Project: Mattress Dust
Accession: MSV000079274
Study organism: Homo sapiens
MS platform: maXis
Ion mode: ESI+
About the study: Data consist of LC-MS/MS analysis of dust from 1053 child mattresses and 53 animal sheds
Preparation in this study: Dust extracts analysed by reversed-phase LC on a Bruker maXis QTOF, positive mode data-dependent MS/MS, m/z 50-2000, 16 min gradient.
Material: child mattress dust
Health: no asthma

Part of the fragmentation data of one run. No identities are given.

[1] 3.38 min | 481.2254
* (423.2196 235)
* (424.2202 64)
* (481.2255 999)

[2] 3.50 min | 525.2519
* (467.2462 191)
* (468.2513 43)
* (525.2516 999)

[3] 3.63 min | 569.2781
* (511.2737 158)
* (512.2780 46)
* (569.2772 999)

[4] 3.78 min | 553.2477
* (433.2089 6)
* (437.2367 44)
* (438.2339 9)
* (451.2197 10)
* (452.2157 9)
* (495.2419 296)
* (496.2433 89)
* (497.2458 21)
* (553.2465 999)

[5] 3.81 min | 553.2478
* (437.2343 53)
* (495.2417 252)
* (496.2447 61)
* (553.2474 999)

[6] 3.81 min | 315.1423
* (257.1353 281)
* (273.0954 126)
* (293.0359 45)
* (315.1422 999)

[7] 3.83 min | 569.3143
* (569.2150 33)
* (569.3158 999)

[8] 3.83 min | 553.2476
* (437.2354 93)
* (495.2420 252)
* (496.2485 87)
* (553.2462 999)

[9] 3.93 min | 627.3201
* (569.3181 131)
* (570.3214 22)
* (627.3212 999)

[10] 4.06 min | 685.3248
* (569.3184 18)
* (627.3202 127)
* (628.3246 19)
* (685.3270 999)

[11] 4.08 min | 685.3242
* (627.3248 68)
* (628.3184 34)
* (685.3256 999)

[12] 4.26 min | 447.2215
* (347.1690 46)
* (348.1738 22)
* (389.2148 320)
* (390.2198 72)
* (391.2200 20)
* (405.1740 81)
* (406.1802 19)
* (430.2550 24)
* (447.2210 999)

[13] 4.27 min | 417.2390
* (103.0388 246)
* (133.0846 200)
* (146.0408 230)
* (159.0464 218)
* (168.0574 344)
* (203.0790 339)
* (240.1940 230)
* (284.2262 323)
* (347.2050 579)
* (361.2191 999)
* (362.2253 461)

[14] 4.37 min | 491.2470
* (389.2225 9)
* (391.1932 23)
* (392.2022 10)
* (433.2411 235)
* (434.2445 66)
* (435.2481 9)
* (449.1984 63)
* (450.2056 13)
* (491.2466 999)

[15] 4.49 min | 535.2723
* (455.3217 31)
* (477.2670 165)
* (478.2715 64)
* (493.2232 38)
* (535.2730 999)

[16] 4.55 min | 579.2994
* (477.2731 10)
* (479.2516 26)
* (480.2434 8)
* (521.2924 175)
* (522.2961 49)
* (523.2878 10)
* (537.2551 28)
* (538.2638 14)
* (579.2990 999)

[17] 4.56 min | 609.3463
* (567.2943 41)
* (609.3451 999)

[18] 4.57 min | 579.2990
* (521.2947 164)
* (522.2931 46)
* (523.2938 18)
* (537.2487 24)
* (579.2980 999)

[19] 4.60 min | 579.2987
* (133.0851 57)
* (144.0766 53)
* (166.0900 59)
* (521.2928 228)
* (579.2988 999)

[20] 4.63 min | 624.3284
* (524.2825 23)
* (565.3214 313)
* (566.3199 122)
* (567.3246 42)
* (581.2806 75)
* (582.2690 24)
* (624.3271 999)

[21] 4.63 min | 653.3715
* (611.3180 45)
* (653.3718 999)

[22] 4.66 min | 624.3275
* (565.3157 278)
* (566.3158 78)
* (581.2660 130)
* (624.3281 999)

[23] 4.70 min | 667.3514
* (609.3445 115)
* (610.3503 15)
* (611.3555 9)
* (625.2978 19)
* (667.3515 999)

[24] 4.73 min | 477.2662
* (419.2610 246)
* (420.2624 67)
* (475.2520 57)
* (477.2654 999)

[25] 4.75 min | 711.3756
* (653.3757 62)
* (654.3766 31)
* (669.3304 20)
* (711.3759 999)

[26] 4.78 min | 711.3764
* (653.3717 61)
* (654.3735 42)
* (711.3751 999)

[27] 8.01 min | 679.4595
* (180.1043 27)
* (679.4598 999)

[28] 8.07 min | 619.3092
* (133.0833 50)
* (499.3569 52)
* (616.7202 55)
* (617.3664 52)
* (619.3108 999)

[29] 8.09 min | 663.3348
* (543.3935 57)
* (663.3326 999)

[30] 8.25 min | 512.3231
* (309.2755 55)
* (509.3229 81)
* (512.3253 999)

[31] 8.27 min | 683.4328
* (103.0759 29)
* (683.4363 999)

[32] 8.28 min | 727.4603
* (727.4593 999)

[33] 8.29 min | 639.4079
* (639.4082 999)

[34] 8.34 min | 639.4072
* (183.0995 22)
* (639.4068 999)

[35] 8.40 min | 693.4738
* (693.4758 999)

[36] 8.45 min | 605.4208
* (605.4208 999)

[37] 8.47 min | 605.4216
* (605.4202 999)

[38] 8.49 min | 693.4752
* (133.0861 17)
* (693.4736 999)

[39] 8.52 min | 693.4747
* (133.0864 64)
* (693.4709 999)

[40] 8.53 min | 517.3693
* (517.3704 999)

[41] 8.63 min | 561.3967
* (561.3967 999)

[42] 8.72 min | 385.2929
* (324.3224 126)
* (385.2928 999)

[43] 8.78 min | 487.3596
* (144.0755 53)
* (296.3297 64)
* (311.2920 136)
* (333.1854 62)
* (427.2133 67)
* (487.3615 999)

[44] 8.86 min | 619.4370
* (619.4396 999)
* (619.8890 39)

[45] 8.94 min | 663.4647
* (662.4028 42)
* (663.4656 999)

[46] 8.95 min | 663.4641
* (133.0869 20)
* (663.4641 999)

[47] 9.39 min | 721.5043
* (720.7698 69)
* (721.5031 999)

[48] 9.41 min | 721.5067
* (177.1076 35)
* (721.5059 999)

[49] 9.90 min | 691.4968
* (691.4957 999)

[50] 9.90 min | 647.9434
* (133.0857 893)
* (199.1298 999)
* (221.1409 983)

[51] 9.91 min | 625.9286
* (133.0879 868)
* (144.0792 432)
* (177.1116 999)
* (188.0996 519)
* (210.1198 500)
* (221.1376 440)
* (471.3275 686)

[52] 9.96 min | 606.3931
* (133.0874 40)
* (144.0784 27)
* (166.0868 23)
* (333.1892 26)
* (377.2176 24)
* (603.4433 999)
* (604.4474 866)
* (606.3939 339)

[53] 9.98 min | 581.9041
* (133.0856 671)
* (144.0777 647)
* (166.0907 404)
* (177.1126 750)
* (188.1012 600)
* (283.2620 999)
* (377.2072 460)
* (457.3060 308)

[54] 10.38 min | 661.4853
* (177.1146 40)
* (661.4836 999)

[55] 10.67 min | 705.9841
* (133.0857 999)
* (144.0774 527)
* (166.0876 340)
* (177.1121 561)
* (188.1008 362)
* (334.1941 236)
* (377.2072 273)
* (421.2419 245)

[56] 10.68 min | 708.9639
* (133.0844 138)
* (144.0754 169)
* (177.1128 67)
* (377.2125 63)
* (708.9635 999)

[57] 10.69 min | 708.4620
* (144.0760 111)
* (166.0876 108)
* (177.1129 74)
* (188.1027 42)
* (377.2161 72)
* (701.3892 56)
* (708.4598 999)

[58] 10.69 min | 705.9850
* (117.0906 417)
* (133.0858 812)
* (144.0777 943)
* (166.0904 647)
* (177.1120 999)
* (188.1040 483)
* (210.1170 608)
* (377.2157 480)

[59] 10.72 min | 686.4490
* (133.0862 77)
* (144.0760 97)
* (166.0898 66)
* (177.1110 79)
* (188.1025 43)
* (221.1435 34)
* (377.2095 30)
* (595.3285 51)
* (686.4495 999)

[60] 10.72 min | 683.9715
* (133.0843 850)
* (134.0900 327)
* (144.0777 746)
* (166.0902 755)
* (175.0952 345)
* (177.1124 999)
* (188.1033 404)
* (210.1176 399)
* (232.1296 363)
* (333.1862 348)
* (377.2089 351)
* (515.3618 360)

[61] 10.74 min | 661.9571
* (102.0711 223)
* (133.0855 999)
* (144.0756 353)
* (166.0887 499)
* (177.1111 485)
* (188.1058 611)
* (221.1387 226)
* (254.1385 169)
* (333.1860 327)
* (377.2142 290)
* (419.2291 235)
* (463.2573 188)

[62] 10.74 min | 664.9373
* (133.0836 48)
* (144.0759 65)
* (166.0891 61)
* (177.1096 99)
* (188.1058 71)
* (210.1148 63)
* (377.2154 47)
* (419.2224 40)
* (664.9356 999)

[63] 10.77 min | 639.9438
* (133.0869 999)
* (166.0883 517)
* (177.1105 534)
* (178.1234 364)
* (188.1041 650)
* (210.1137 341)
* (221.1400 315)
* (336.2564 320)
* (421.2456 468)

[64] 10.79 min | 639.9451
* (133.0863 999)
* (144.0772 318)
* (166.0926 722)
* (177.1121 634)
* (188.1001 316)
* (221.1395 258)
* (283.2604 290)
* (333.1876 488)
* (377.2190 483)
* (421.2480 314)

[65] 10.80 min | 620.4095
* (133.0858 58)
* (144.0785 63)
* (166.0892 47)
* (177.1115 45)
* (188.0977 66)
* (232.1215 46)
* (333.1894 46)
* (620.4075 999)

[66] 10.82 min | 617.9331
* (102.0675 266)
* (117.0915 370)
* (133.0859 898)
* (144.0768 910)
* (155.1010 293)
* (175.0931 370)
* (177.1119 999)
* (221.1391 293)
* (333.1938 301)
* (377.2079 374)
* (421.2460 374)
* (485.3451 254)
* (613.3505 407)
* (615.4395 838)

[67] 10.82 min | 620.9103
* (133.0859 62)
* (144.0762 106)
* (166.0898 57)
* (177.1090 64)
* (221.1341 66)
* (333.1913 48)
* (377.2166 46)
* (620.9107 999)

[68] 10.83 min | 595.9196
* (133.0852 987)
* (144.0777 999)
* (155.1004 362)
* (166.0894 435)
* (177.1113 535)
* (188.1032 792)
* (221.1389 412)
* (377.2120 365)
* (569.3183 435)

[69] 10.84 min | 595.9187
* (133.0864 934)
* (144.0771 999)
* (166.0914 281)
* (177.1121 561)
* (210.1171 205)
* (333.1902 263)
* (377.2133 334)
* (421.2452 194)

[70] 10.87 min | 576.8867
* (144.0758 160)
* (177.1124 171)
* (377.2087 167)
* (576.8859 999)

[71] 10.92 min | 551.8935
* (133.0868 999)
* (144.0782 848)
* (166.0894 524)
* (177.1117 457)
* (188.1056 440)
* (333.1869 284)
* (377.2136 733)
* (525.2828 324)

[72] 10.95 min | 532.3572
* (133.0842 57)
* (144.0748 53)
* (166.0906 74)
* (177.1117 75)
* (333.1965 55)
* (377.2062 51)
* (421.2381 51)
* (525.2865 85)
* (532.3572 999)

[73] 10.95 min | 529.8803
* (133.0854 532)
* (144.0747 503)
* (166.0911 479)
* (188.1024 612)
* (377.2179 999)
* (481.2618 532)
* (507.2699 552)

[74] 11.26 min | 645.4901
* (645.4924 999)

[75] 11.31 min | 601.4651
* (599.4501 13)
* (601.4649 999)
